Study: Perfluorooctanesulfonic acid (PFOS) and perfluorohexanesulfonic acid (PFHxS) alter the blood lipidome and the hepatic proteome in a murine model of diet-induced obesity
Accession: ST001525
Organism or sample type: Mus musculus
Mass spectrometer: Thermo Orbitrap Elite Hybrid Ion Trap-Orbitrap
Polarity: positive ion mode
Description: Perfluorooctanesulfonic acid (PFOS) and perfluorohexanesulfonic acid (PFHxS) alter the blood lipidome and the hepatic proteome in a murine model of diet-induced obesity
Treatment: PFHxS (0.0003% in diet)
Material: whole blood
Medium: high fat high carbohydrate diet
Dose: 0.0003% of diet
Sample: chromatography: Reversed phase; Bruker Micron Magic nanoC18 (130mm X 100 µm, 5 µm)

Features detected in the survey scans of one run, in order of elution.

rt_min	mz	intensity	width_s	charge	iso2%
26.73	501.635	9.0e3	40	3	-
26.73	751.948	8.2e3	17	2	-
26.73	508.962	4.9e3	31	3	-
26.73	507.310	4.6e3	27	3	-
26.73	503.286	4.5e3	51	3	-
26.73	761.400	3.3e3	28	-	-
26.73	769.913	3.3e3	26	2	-
26.73	760.461	3.0e3	16	2	-
26.73	514.637	2.7e3	41	3	-
26.73	754.425	2.7e3	23	2	-
26.73	762.939	2.2e3	38	2	-
26.73	507.936	2.1e3	48	3	-
26.73	431.092	1.8e3	32	-	-
26.73	503.600	1.8e3	53	-	-
26.73	510.614	1.7e3	39	3	-
26.73	633.032	1.7e3	44	-	-
26.73	523.114	1.4e3	61	-	-
26.73	780.904	1.3e3	34	2	-
26.77	730.353	3.1e3	25	2	-
26.77	713.326	2.4e3	23	2	-
26.77	732.830	2.4e3	18	2	-
26.77	722.341	2.0e3	27	-	-
26.77	741.845	1.5e3	27	2	-
26.79	778.427	1.9e3	44	2	-
26.79	513.611	1.9e3	57	3	-
26.79	512.986	1.8e3	22	-	-
26.79	519.287	1.7e3	44	-	-
26.79	520.939	1.3e3	57	-	-
26.79	638.373	1.2e3	16	-	-
26.81	632.697	1.8e3	24	-	-
26.81	517.313	1.2e3	53	-	-
26.81	651.399	1.1e3	26	-	-
26.81	547.332	1.1e3	121	-	-
26.84	721.839	2.7e3	22	-	-
26.84	582.354	2.4e3	10	2	-
26.84	529.647	1.7e3	45	-	-
26.84	738.866	1.6e3	23	2	-
26.84	516.624	1.6e3	34	-	-
26.84	752.335	1.1e3	38	-	-
26.86	741.343	2.7e3	20	-	-
26.86	590.867	2.5e3	16	2	-
26.86	527.661	1.4e3	40	-	-
26.86	526.614	1.4e3	32	-	-
26.86	519.621	1.1e3	36	-	-
26.90	516.310	7.9e3	23	3	-
26.90	765.448	6.9e3	11	2	-
26.90	523.637	5.0e3	29	3	-
26.90	773.961	4.5e3	14	2	-
26.90	521.985	3.4e3	37	3	-
26.90	783.413	2.2e3	37	2	-
26.90	782.475	1.4e3	20	2	-
26.90	529.939	1.4e3	27	-	-
26.90	784.953	1.3e3	20	2	-
26.90	800.440	1.2e3	24	-	-
26.90	541.290	1.2e3	28	3	-
26.94	510.634	1.1e4	25	3	-
26.94	517.962	4.8e3	27	3	-
26.94	528.287	2.8e3	38	3	-
26.94	517.941	1.8e3	55	3	-
26.94	392.288	1.8e3	121	-	-
26.94	532.616	1.7e3	42	3	-
26.94	535.614	1.6e3	41	-	-
26.94	776.439	1.3e3	15	2	-
26.97	522.611	2.8e3	35	3	-
26.97	791.926	1.4e3	50	2	-
26.97	647.373	1.4e3	39	-	-
26.97	653.048	1.2e3	26	-	-
26.97	533.962	1.2e3	45	3	-
26.97	613.341	1.1e3	100	-	-
27.00	414.061	1.2e3	18	-	-
27.02	511.637	1.5e3	24	-	-
27.02	754.843	1.5e3	47	1	-
27.05	530.985	4.2e3	44	3	-
27.05	529.313	2.2e3	41	-	-
27.05	735.339	2.0e3	23	2	-
27.05	752.365	1.5e3	51	2	-
27.05	531.299	1.1e3	38	-	-
27.07	475.139	4.6e3	17	1	-
27.07	787.460	2.5e3	25	2	-
27.07	604.367	2.1e3	10	2	-
27.07	612.880	2.1e3	14	2	-
27.07	647.707	1.7e3	35	-	-
27.07	763.356	1.7e3	40	2	-
27.07	459.239	1.4e3	27	3	-
27.07	545.640	1.1e3	37	-	-
27.07	497.121	1.0e3	16	-	-
27.12	525.310	8.2e3	30	3	-
27.12	532.637	2.8e3	24	3	-
27.12	538.313	2.8e3	24	-	-
27.12	537.287	2.6e3	46	3	-
27.12	536.661	2.4e3	28	3	-
27.12	542.962	2.2e3	33	3	-
27.12	795.974	1.5e3	24	2	-
27.12	538.981	1.3e3	11	-	-
27.12	805.426	1.3e3	24	2	-
27.12	564.965	1.2e3	33	-	-
27.12	760.879	1.0e3	41	2	-
27.15	743.853	2.3e3	22	2	-
27.15	662.048	1.8e3	38	-	-
27.15	530.965	1.7e3	27	-	-
